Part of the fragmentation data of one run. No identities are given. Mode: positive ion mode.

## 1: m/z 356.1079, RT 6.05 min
149.0595(100);105.0335(39);337.2048(9);179.0027(8);150.0613(8);160.9913(7);197.0101(4);311.0792(3)

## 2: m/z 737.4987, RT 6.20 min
737.4981(100);734.3147(7);674.2958(3);735.3190(2);735.4222(1);614.2766(1);735.4729(1);734.4691(1);421.1873(1);158.1073(1)

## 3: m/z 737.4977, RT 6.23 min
737.4985(100);734.3141(5);735.3139(2);674.2946(2);337.1053(2);157.0996(1);494.2350(1);735.4854(1);735.4206(1);675.2942(1)

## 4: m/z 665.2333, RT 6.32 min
351.1188(100);337.1035(55);352.1220(23);338.1073(13);353.1281(3)

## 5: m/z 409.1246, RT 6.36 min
409.1222(100);105.0333(11);407.2411(7);159.1185(7);407.1422(6);139.1120(5);175.1112(5);84.0803(5);347.1933(5);203.1452(5)

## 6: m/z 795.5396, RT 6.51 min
795.5402(100);792.9628(2);792.4594(1);793.4717(1);407.1827(1);793.5235(1);408.1857(1);337.0991(1);183.1205(1)

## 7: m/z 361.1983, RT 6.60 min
361.1942(100);105.0328(76);163.0747(55);83.0883(17);106.0368(13);243.0947(12)

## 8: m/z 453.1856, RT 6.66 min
453.1862(100);136.9207(9);369.1610(8);154.9330(8);333.1389(6);351.1479(5);331.1497(3);371.1594(3);387.1689(2);430.1919(2)

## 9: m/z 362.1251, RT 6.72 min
105.0332(100);163.0745(51);160.9906(23);179.0004(17);197.0114(15);243.0974(8);106.0364(8);215.0215(8);164.0782(5)

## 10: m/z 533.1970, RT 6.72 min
163.0747(100);105.0331(88);503.1341(84);362.1248(54);399.1092(37);381.0988(35);504.1376(26);301.1073(22);521.1436(15);160.9904(12)

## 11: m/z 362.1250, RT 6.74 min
105.0331(100);163.0747(48);160.9901(24);179.0011(20);197.0112(15);243.0978(10);106.0364(8);215.0220(7);164.0782(5);77.0380(3)

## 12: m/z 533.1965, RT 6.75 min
163.0747(100);105.0331(86);503.1346(78);362.1248(38);399.1093(36);381.0987(32);504.1387(23);301.1075(21);160.9907(13);521.1443(12)

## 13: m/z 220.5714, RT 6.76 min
105.0331(100);160.9908(69);179.0007(60);197.0102(45);215.0228(17);77.0384(12);106.0361(9);147.9830(8);165.9895(8);180.0059(6)

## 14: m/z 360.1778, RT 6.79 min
105.0330(100);163.0742(61);160.9901(27);179.0007(23);197.0114(16);215.0209(8);106.0365(7);164.0778(6);319.0462(4);283.0259(3)

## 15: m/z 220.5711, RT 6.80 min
105.0331(100);160.9901(44);178.9995(31);197.0110(18);215.0193(14);77.0374(14);163.0735(13);147.9822(12);106.0371(9);165.9913(8)

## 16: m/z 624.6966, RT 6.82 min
622.0255(100);624.6949(46);623.0281(19);540.0039(11);477.9875(4);558.0138(4)

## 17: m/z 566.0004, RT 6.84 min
565.9976(100);563.9923(14);564.3273(11);133.0872(3);89.0605(3);121.0656(2);451.2332(2);177.1132(2);407.2057(2);247.2075(2)

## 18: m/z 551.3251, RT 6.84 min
551.3231(100);549.3174(16);549.6517(13);133.0867(4);89.0606(4);121.0653(3);177.1128(2);451.2315(2);407.2077(2);247.2072(2)

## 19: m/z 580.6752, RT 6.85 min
580.6733(100);578.6677(12);579.0018(11);578.3634(5);89.0612(4);133.0865(4);578.8677(2);144.0777(2);407.2078(2);247.2063(2)

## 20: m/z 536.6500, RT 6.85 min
536.6473(100);534.6407(20);534.9758(16);133.0866(6);534.3366(5);121.0658(4);89.0603(4);534.8382(3);177.1124(3);407.2075(3)

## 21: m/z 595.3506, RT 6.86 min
595.3532(100);593.3422(6);593.6757(4);133.0864(4);592.3487(2);121.0660(2);177.1154(2);247.2064(2);89.0602(1);592.8522(1)

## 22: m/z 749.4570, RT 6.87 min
749.4550(100);133.0876(3);89.0608(1);746.9466(1);746.4476(1);177.1145(1);247.2083(1);359.2985(1);291.2359(1);121.0662(1)

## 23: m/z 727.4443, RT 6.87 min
727.4418(100);133.0877(3);89.0612(1);724.4335(1);724.9348(1);177.1141(1);247.2087(1);291.2352(1);121.0659(1);165.0927(1)

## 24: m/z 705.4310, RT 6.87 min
705.4282(100);133.0877(3);365.1404(2);247.2086(2);702.4186(1);177.1147(1);89.0612(1);291.2351(1);702.9213(1);121.0670(1)

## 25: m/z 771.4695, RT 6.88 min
771.4680(100);399.2912(4);133.0878(2);768.4623(1);768.9625(1);89.0609(1);177.1149(1);247.2091(1);291.2357(1);359.2990(1)

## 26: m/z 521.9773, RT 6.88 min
521.9749(100);519.9693(35);520.3030(30);519.3834(14);133.0873(9);121.0655(7);89.0611(6);451.2341(6);177.1135(5);233.0729(5)

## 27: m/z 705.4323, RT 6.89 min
705.4315(100);133.0884(2);702.4217(1);365.1421(1);247.2097(1);702.9262(1);89.0611(1);177.1146(1);291.2362(1);703.4261(1)

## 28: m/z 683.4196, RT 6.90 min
683.4180(100);133.0883(2);680.4093(1);680.9113(1);89.0615(1);247.2095(1);177.1152(1);121.0669(1);291.2359(1);681.4146(1)

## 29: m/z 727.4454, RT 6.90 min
727.4445(100);133.0881(2);724.9349(1);724.4346(1);89.0624(1);247.2101(1);177.1146(1);683.4203(1);291.2365(1);683.9203(1)

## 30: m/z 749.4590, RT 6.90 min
749.4583(100);359.3002(6);683.4202(2);746.4472(2);133.0880(2);177.1164(1);291.2358(1);89.0606(1);705.4303(1);746.9573(1)

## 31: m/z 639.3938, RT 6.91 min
639.3910(100);133.0882(2);636.3823(2);636.8839(1);247.2098(1);89.0616(1);177.1150(1);121.0668(1);596.3384(1);102.0692(1)

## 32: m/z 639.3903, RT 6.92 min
639.3892(100);636.3812(2);133.0881(2);636.8821(2);89.0614(1);247.2085(1);121.0662(1);637.3820(1);177.1141(1);596.3365(1)

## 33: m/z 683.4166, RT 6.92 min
683.4160(100);680.4067(2);133.0876(1);680.9084(1);247.2070(1);89.0611(1);291.2369(1);121.0663(1);177.1154(1);617.3755(1)

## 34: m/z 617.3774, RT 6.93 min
617.3759(100);614.3675(2);540.0120(1);614.8683(1);133.0876(1);89.0609(1);121.0665(1);247.2089(1);615.3682(1);177.1146(1)

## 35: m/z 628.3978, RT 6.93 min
595.3626(100);595.8646(74);133.0881(53);451.2370(38);407.2112(34);596.3665(32);89.0611(32);177.1144(29);495.2605(27);247.2083(27)

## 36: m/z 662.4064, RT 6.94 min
662.4058(100);133.0882(3);89.0610(3);247.2092(3);659.3997(3);658.8959(2);121.0660(2);261.1137(2);177.1153(2)

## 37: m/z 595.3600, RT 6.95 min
595.3588(100);592.3494(2);592.8529(1);133.0874(1);89.0610(1);121.0661(1);593.3559(1);247.2076(1);165.0926(1);177.1129(1)

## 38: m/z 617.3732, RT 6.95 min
617.3719(100);540.0097(4);614.3620(2);614.8649(1);615.3640(1);133.0872(1);477.9930(1);558.0191(1);393.9736(1);337.1061(1)

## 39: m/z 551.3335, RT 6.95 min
551.3326(100);548.3251(2);548.8255(2);121.0662(2);133.0873(2);89.0610(1);549.3255(1);247.2072(1);508.2798(1);177.1137(1)

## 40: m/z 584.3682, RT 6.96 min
551.3327(100);581.3330(63);551.8358(56);133.0876(52);451.2339(39);89.0611(38);407.2063(35);559.3141(30);247.2076(29);552.3352(29)

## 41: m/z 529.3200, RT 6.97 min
529.3192(100);526.3106(3);526.8120(2);121.0654(2);133.0866(1);89.0606(1);527.3150(1);247.2088(1);271.1533(1);147.0821(1)

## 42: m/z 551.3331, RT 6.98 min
551.3323(100);548.3243(2);548.8257(2);133.0862(2);121.0659(1);549.3250(1);89.0602(1);291.2356(1);247.2059(1);488.2536(1)

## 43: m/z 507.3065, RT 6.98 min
507.3057(100);504.2981(4);504.7991(3);121.0657(2);505.3054(2);89.0609(1);287.1468(1);133.0865(1);331.1762(1);271.1511(1)

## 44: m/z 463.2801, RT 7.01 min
463.2803(100);433.1963(35);397.1733(20);415.1840(19);379.1629(15);451.2069(14);460.2709(11);434.1992(9);452.2100(5);380.1656(5)

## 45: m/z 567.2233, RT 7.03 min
567.2231(100);347.1126(29);445.1842(15);563.8623(9);564.3651(7);348.1158(4);233.0806(4);446.1887(4);565.3359(2);564.8633(2)

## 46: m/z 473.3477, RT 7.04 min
473.3475(100);121.0671(1);449.1643(1);395.1361(1);393.1164(1);413.1455(1)

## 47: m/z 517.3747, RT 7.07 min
517.3747(100);449.1685(1);515.3752(1);133.0891(1);431.1591(1);413.1443(1);121.0670(1);451.2354(1);89.0601(1);395.1332(1)

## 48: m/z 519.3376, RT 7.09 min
517.3754(100);519.3370(92)

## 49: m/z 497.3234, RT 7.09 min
497.3238(100);155.0121(3);494.3145(3);495.3138(3);433.1958(3);494.8146(2);133.0871(2);415.1905(2);397.1760(2);98.9860(2)

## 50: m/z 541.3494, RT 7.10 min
541.3503(100);133.0871(2);538.3436(2);89.0607(1);539.3376(1);538.8441(1);539.6484(1);177.1132(1)

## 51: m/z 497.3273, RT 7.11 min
497.3259(100);89.0617(3);133.0877(3);155.0128(3);494.3170(3);494.8184(2);415.1921(2);495.3211(2);433.2009(1);379.1693(1)

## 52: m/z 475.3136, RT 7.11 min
475.3124(100);473.3522(98);165.0939(9);472.3046(3)

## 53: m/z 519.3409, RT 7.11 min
519.3394(100);517.3786(41);516.3329(2);133.0879(2);89.0603(1);516.8333(1)

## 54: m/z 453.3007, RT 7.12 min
453.2993(100);450.7925(8);450.2928(7);451.2929(3);89.0622(3);133.0888(3);428.2777(2);119.0859(1);339.2244(1);233.0790(1)

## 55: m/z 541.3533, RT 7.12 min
541.3536(100);538.8474(1);538.3455(1);133.0896(1);539.3635(1);539.3370(1);89.0611(1);177.1150(1)

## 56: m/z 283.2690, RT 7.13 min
107.0877(100);135.1194(96);121.1040(93);93.0721(84);83.0875(83);95.0875(75);97.1035(71);149.1356(69);97.0671(53);69.0722(49)

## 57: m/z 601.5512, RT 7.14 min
265.2578(100);283.2687(91);247.2469(72);149.1356(20);266.2612(19);153.1309(19);284.2719(18);163.1518(18);135.1197(18);139.1148(17)

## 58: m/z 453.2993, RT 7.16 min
453.2976(100);450.2910(7);450.7914(5);89.0607(3);133.0870(2);251.0591(2);451.7891(1);277.1021(1);428.2742(1);233.0738(1)

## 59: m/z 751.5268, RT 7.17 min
751.5266(100);749.5060(1)

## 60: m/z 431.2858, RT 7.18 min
431.2848(100);429.3250(26);271.2085(21);428.7795(16);273.2245(15);428.2781(14);89.0621(13);255.2148(11);161.1352(9);133.0885(7)

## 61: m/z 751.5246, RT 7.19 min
751.5245(100)

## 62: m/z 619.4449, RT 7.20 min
619.4452(100);540.0118(6);477.9943(2);558.0195(2);393.9756(1);455.9925(1);617.4271(1);475.9972(1);413.9807(1);415.9768(1)

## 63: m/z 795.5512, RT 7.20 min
795.5514(100)

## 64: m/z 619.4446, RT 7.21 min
619.4449(100);540.0110(4);477.9947(2);558.0204(2);393.9751(1);455.9922(1);475.9986(1);617.4321(1);415.9766(1);331.9578(1)

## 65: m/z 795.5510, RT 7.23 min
795.5510(100)

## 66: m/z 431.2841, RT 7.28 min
431.2845(100);429.3242(30);428.7773(17);133.0869(15);165.0934(12);175.1143(9);107.0889(8);121.1021(8);428.2774(8);161.1351(7)

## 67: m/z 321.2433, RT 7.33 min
321.2425(100);318.7101(9);147.1201(5);189.0800(4);93.0723(4);95.0879(4);143.0368(3);165.0606(3);319.2258(3);163.0299(3)

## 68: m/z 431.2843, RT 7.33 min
429.3226(100);431.2838(18)

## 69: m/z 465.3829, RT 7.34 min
165.0930(100);355.2198(61);89.0612(58);337.2082(54);133.0882(50);373.2293(38);463.3100(20);166.0954(18);356.2246(16);318.2086(16)

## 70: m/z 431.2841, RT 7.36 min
429.3238(100);431.2815(59);428.7754(11);151.0772(8);428.2760(7);218.1015(4);165.0955(3);355.2190(3);413.2694(3);159.1159(3)

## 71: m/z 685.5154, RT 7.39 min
133.0870(100);89.0610(65);619.4463(42);177.1138(29);355.2871(14);183.2110(12);620.4434(11);221.1412(9);134.0935(8);117.0930(7)

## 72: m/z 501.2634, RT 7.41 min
501.2638(100);445.2007(28);215.0469(21);399.1959(15);371.1284(13);427.1924(13);498.3270(9);401.2115(8);343.1349(7);499.3645(6)

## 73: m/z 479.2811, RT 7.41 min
219.0075(100);137.0014(54);191.0114(16);477.3229(15);200.9956(12);476.3147(12);293.0824(10);349.1443(8);220.0108(7);237.0168(7)

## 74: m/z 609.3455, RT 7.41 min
609.3448(100);607.3293(22);325.2027(9);607.3892(6);427.3606(2);311.2570(1);177.1158(1);326.2063(1);214.1420(1);133.0864(1)

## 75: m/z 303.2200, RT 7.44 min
89.0245(100);71.0134(24);145.0879(16);99.0098(5);90.0291(5)

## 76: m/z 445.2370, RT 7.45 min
445.2366(100);443.3386(97);389.1738(47);315.1001(40);179.0699(38);259.0372(33);333.1108(21);343.1682(11);287.1055(10);390.1772(9)

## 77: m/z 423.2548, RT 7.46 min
180.9917(100);162.9810(37);152.9966(24);134.9859(21);199.0025(6);181.9952(5);237.0546(4)

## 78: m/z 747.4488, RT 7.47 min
445.2369(100);446.2402(29);389.1743(10);447.2445(7);315.1006(4)

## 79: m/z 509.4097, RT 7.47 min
133.0873(100);507.3115(94);89.0605(82);441.1603(81);445.2366(67);367.0888(52);296.1941(39);331.0658(36);349.0746(36);177.1147(32)

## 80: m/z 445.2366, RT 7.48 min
443.3381(100);445.2362(17);389.1735(8);315.0998(7);179.0698(7);259.0367(6);333.1101(4)

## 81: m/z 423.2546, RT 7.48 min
180.9915(100);162.9808(39);152.9964(25);134.9859(24);199.0024(5);181.9950(4);237.0541(4)

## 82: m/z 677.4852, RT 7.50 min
677.4852(100);365.1407(6);337.1098(2);675.4628(2);619.4401(1);355.2869(1);366.1428(1);338.1113(1)

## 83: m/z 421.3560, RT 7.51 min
180.9915(100);162.9813(40);152.9967(28);134.9859(21);89.0618(13);133.0874(11);136.0771(8);199.0031(6);237.0556(5);239.1527(4)

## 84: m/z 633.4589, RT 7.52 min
633.4581(100);631.4365(1);337.1086(1);575.4105(1)

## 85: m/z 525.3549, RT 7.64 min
525.3539(100);133.0871(2);522.3437(1);522.8368(1);523.3287(1);221.1515(1);89.0585(1);121.1057(1);347.1949(1)

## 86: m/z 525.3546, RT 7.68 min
525.3532(100);375.1749(37);319.1122(20);431.2377(15);133.0872(9);376.1790(8);320.1152(8);263.0479(6);523.3412(5);177.1133(4)

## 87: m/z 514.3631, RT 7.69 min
511.2910(100);512.2991(19);514.3660(15);447.2987(13);399.3016(13);85.1033(12);505.3413(10);381.2746(9);463.3243(8);274.1816(8)

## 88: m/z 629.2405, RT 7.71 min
629.2394(100);261.1118(36);409.1301(29);507.2042(15);410.1337(10);508.2036(5);626.3435(4);262.1155(3);531.2659(3);627.4235(3)

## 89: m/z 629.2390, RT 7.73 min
629.2395(100);261.1126(39);409.1286(35);507.2018(13);262.1169(6);410.1313(5);508.2032(4);287.0942(3);626.3427(2);627.3835(2)

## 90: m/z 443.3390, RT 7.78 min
443.3361(100);165.0927(34);441.3232(18);166.0975(8);95.0877(8);145.1021(7);159.1186(7);173.1344(6);119.0892(6);207.2123(6)

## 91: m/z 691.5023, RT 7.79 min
691.4998(100);337.1081(6);689.4547(4);531.2563(3);688.4144(3);689.4017(3);689.7076(3);365.1420(2);670.3612(2);688.4696(2)

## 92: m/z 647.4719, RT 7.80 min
647.4731(100);337.1082(35);645.4130(5);338.1102(4);531.2607(3);148.0736(2);644.4667(2);645.8895(2);163.0782(2);561.2860(2)

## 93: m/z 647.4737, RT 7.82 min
647.4720(100);337.1077(34);645.4022(4);338.1074(4);645.4543(4);561.2673(2);644.4069(1);579.2891(1);273.1622(1);645.3531(1)

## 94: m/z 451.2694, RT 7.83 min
451.2690(100);395.2041(11);233.1570(2);383.3308(2);425.3378(2);435.3354(2);377.1996(2);247.1687(1);125.0581(1);449.2886(1)

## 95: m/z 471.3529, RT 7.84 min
453.3388(100);383.3355(48);454.3423(40);425.3438(23);384.3387(14);469.3607(11);426.3510(10);366.2936(7);89.0602(6);339.2704(6)

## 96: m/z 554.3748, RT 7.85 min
554.3749(100);510.2891(2);551.3673(1);133.0982(1);551.8615(1);552.4101(1);176.0672(1);517.3257(1)

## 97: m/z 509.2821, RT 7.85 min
509.2801(100);465.3382(28);467.3527(25);245.0487(18);466.3455(14);468.3532(9);205.1206(9);451.2678(9);142.0308(8);165.0915(7)

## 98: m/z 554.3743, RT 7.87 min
554.3749(100);552.3713(1);551.3780(1);551.3434(1);510.2904(1)

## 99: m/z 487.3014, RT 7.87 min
375.1754(100);319.1101(65);263.0492(34);376.1780(32);320.1153(19);485.3435(16);431.2367(10);484.4135(10);487.3080(6);375.1180(5)

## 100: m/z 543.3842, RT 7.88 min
117.0920(100);313.1994(98);447.2969(88);389.2515(85);541.3491(83);505.3306(75);219.0441(69);331.2113(68);233.1784(67);371.2446(58)

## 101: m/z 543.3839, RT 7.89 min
117.0916(100);541.4045(79);541.3683(67);175.1311(66);389.2545(57);447.2826(56);313.2000(49);390.2575(45);543.3802(37);233.0759(35)

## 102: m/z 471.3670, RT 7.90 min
471.3692(100);469.3685(40);313.2757(3);409.3053(3);166.9966(2);125.0978(2);237.1101(2)

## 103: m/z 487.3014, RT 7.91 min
375.1756(100);319.1130(55);485.3407(36);263.0481(29);376.1772(19);313.2099(11);431.2297(8);211.0967(8);320.1155(8);484.4066(8)

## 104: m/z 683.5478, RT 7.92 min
353.2688(100);354.2722(21);350.2615(14);681.4605(6);350.7612(6)

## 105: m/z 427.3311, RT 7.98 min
381.3170(100);273.2225(27);133.1026(18);382.3228(17);243.1799(14);147.1191(12);203.1399(12);425.3560(12);165.0920(11);175.1101(11)

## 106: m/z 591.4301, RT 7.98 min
589.4315(100);411.3656(61);412.3647(19);317.1750(7);95.0855(7);531.2828(5);386.3827(5);555.3882(5);554.3774(5);589.8943(4)

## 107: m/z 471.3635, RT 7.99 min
471.3616(100);307.1116(87);251.0482(83);363.1745(71);411.3277(58);369.3186(30);412.3330(22);389.1710(18);469.3450(12);370.3226(10)

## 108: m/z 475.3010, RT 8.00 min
251.0489(100);307.1121(77);363.1761(56);308.1157(15);364.1800(13);252.0530(9);389.1703(8);472.3683(6);473.2694(6);179.0695(5)

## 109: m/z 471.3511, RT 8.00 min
307.1129(100);363.1738(93);251.0504(80);411.3256(35);368.3550(22);389.1731(20);369.3610(15);369.3246(12);259.0417(12);469.4458(12)

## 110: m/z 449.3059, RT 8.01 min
449.3045(100);180.9898(10);165.0926(8);447.3113(5)

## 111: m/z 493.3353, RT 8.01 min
493.3319(100);491.3352(8);490.3977(4);441.2230(3);450.3087(2);439.2038(2);343.2142(2);449.3429(2);463.3205(2)

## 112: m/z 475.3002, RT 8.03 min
307.1117(100);251.0486(100);363.1753(59);364.1798(21);113.0247(17);308.1125(15);472.3407(14);252.0518(13);473.3293(12);472.3754(11)

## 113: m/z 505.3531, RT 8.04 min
505.3527(100);502.3827(18);503.3424(7);125.0630(3)

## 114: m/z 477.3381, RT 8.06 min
251.0493(100);363.1758(92);477.3369(89);307.1105(64);474.2700(31);308.1161(18);475.3250(15);413.3415(12);163.0760(11);475.2835(11)

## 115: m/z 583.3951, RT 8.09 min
583.3952(100);581.3988(2);558.0222(1);581.2995(1);95.0880(1);117.0912(1);365.1389(1)

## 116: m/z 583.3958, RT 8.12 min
583.3947(100);583.3201(1)

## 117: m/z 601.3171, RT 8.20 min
601.3138(100);315.0984(40);527.2399(17);545.2513(15);259.0358(14);499.2454(13);179.0694(12);471.1772(8);316.1032(6);501.2615(5)

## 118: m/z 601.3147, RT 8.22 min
601.3137(100);315.0991(51);259.0362(22);527.2408(19);179.0694(18);499.2460(17);545.2518(17);471.1789(11);443.1834(6);316.1021(6)

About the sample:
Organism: Homo sapiens
Acquired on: maXis
Preparation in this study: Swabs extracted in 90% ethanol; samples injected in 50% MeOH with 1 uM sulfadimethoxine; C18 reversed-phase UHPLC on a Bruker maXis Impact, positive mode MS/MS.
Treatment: after probiotic supplement
Method: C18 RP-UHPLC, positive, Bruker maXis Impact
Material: rectal swab
Clinical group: pregnant
Dataset: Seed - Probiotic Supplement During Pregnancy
